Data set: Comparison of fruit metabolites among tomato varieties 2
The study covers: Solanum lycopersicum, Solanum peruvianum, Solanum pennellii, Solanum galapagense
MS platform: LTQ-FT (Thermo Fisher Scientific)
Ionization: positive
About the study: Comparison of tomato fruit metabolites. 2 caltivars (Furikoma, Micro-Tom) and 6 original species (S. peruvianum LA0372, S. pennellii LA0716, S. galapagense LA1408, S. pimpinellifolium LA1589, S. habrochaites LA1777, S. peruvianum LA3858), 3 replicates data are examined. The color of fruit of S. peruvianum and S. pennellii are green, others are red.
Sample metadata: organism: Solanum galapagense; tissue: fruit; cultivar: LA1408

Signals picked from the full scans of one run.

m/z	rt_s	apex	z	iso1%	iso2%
609.311	2850	7.6e3	-	-	-
810.399	2852	2.9e4	-	-	-
1139.618	2852	1.3e4	-	-	-
427.382	2852	4.7e3	-	-	-
382.030	2854	1.9e4	-	-	-
726.362	2854	1.7e4	-	-	-
1103.705	2854	1.5e4	-	-	-
235.176	2854	1.1e4	-	-	-
1101.662	2854	8.0e3	-	-	-
1123.604	2854	7.9e3	-	-	-
717.512	2856	1.8e4	-	-	-
663.455	2856	9.0e3	-	-	-
540.622	2856	7.7e3	-	-	-
469.348	2857	7.9e3	-	-	-
309.999	2859	2.3e4	-	-	-
673.483	2859	1.3e4	-	-	-
785.622	2859	7.6e3	-	-	-
784.557	2861	2.8e4	-	-	-
806.557	2864	1.1e4	-	-	-
378.020	2864	6.4e3	-	-	-
517.367	2868	3.9e4	-	-	-
479.403	2868	3.4e4	1	24	-
461.400	2868	3.0e4	1	31	-
501.385	2868	1.9e4	-	-	-
496.429	2868	1.6e4	-	-	-
717.513	2868	1.5e4	-	-	-
443.389	2869	1.8e4	-	-	-
1087.691	2869	1.6e4	1	72	-
1194.934	2869	1.2e4	-	-	-
510.445	2869	9.6e3	-	-	-
784.521	2869	7.7e3	-	-	-
376.023	2869	7.5e3	-	-	-
758.542	2869	5.1e3	-	-	-
510.453	2871	3.1e4	1	35	-
570.460	2873	9.9e3	-	-	-
496.429	2873	7.0e3	-	-	-
818.415	2874	1.4e4	-	-	-
717.543	2874	8.4e3	-	-	-
1125.647	2874	5.7e3	-	-	-
380.042	2876	7.3e3	-	-	-
1253.539	2878	1.1e4	-	-	-
309.995	2878	5.1e3	-	-	-
427.394	2880	4.4e4	-	-	-
811.401	2880	1.2e4	-	-	-
747.508	2880	1.0e4	-	-	-
730.541	2880	1.0e4	-	-	-
311.995	2880	9.4e3	-	-	-
1140.617	2880	9.0e3	-	-	-
378.047	2880	8.7e3	-	-	-
732.564	2881	1.6e4	-	-	-
685.470	2881	1.3e4	-	-	-
308.001	2883	2.8e4	-	-	-
381.036	2883	2.7e4	-	-	-
609.310	2883	8.2e3	-	-	-
380.041	2883	7.5e3	-	-	-
409.384	2885	2.1e4	-	-	-
810.379	2885	1.2e4	2	89	-
702.538	2885	8.3e3	-	-	-
609.241	2885	8.1e3	-	-	-
427.388	2885	8.0e3	-	-	-
1118.682	2885	6.5e3	-	-	-
540.622	2885	6.1e3	-	-	-
236.187	2887	7.0e3	-	-	-
1101.661	2887	6.4e3	-	-	-
378.020	2888	5.8e3	-	-	-
541.283	2892	3.1e4	-	-	-
470.358	2892	1.1e4	-	-	-
309.998	2893	2.1e4	-	-	-
717.513	2893	1.3e4	-	-	-
1124.645	2893	1.2e4	-	-	-
553.263	2893	1.1e4	-	-	-
143.060	2895	9.2e3	-	-	-
810.436	2895	7.2e3	-	-	-
832.571	2895	7.1e3	-	-	-
758.589	2895	6.4e3	-	-	-
376.050	2897	5.3e3	-	-	-
720.508	2899	2.9e4	1	57	-
685.469	2899	1.8e4	-	-	-
469.348	2899	8.5e3	-	-	-
811.922	2900	2.4e4	-	-	-
785.559	2900	9.1e3	-	-	-
611.278	2900	8.7e3	-	-	-
818.415	2902	1.3e4	-	-	-
1272.737	2904	1.7e4	-	-	-
811.402	2904	1.2e4	-	-	-
376.023	2904	5.5e3	-	-	-
1038.490	2907	1.0e4	-	-	-
381.036	2909	2.7e4	-	-	-
1271.734	2909	2.1e4	-	-	-
702.539	2909	1.2e4	-	-	-
1254.540	2909	1.0e4	-	-	-
540.604	2913	1.2e4	-	-	-
311.995	2913	9.3e3	-	-	-
811.882	2913	5.6e3	-	-	-
716.540	2918	1.1e4	-	-	-
570.460	2918	1.0e4	-	-	-
1103.707	2920	1.2e4	-	-	-
553.598	2920	9.5e3	-	-	-
235.176	2920	9.5e3	-	-	-
1392.867	2922	1.2e4	-	-	-
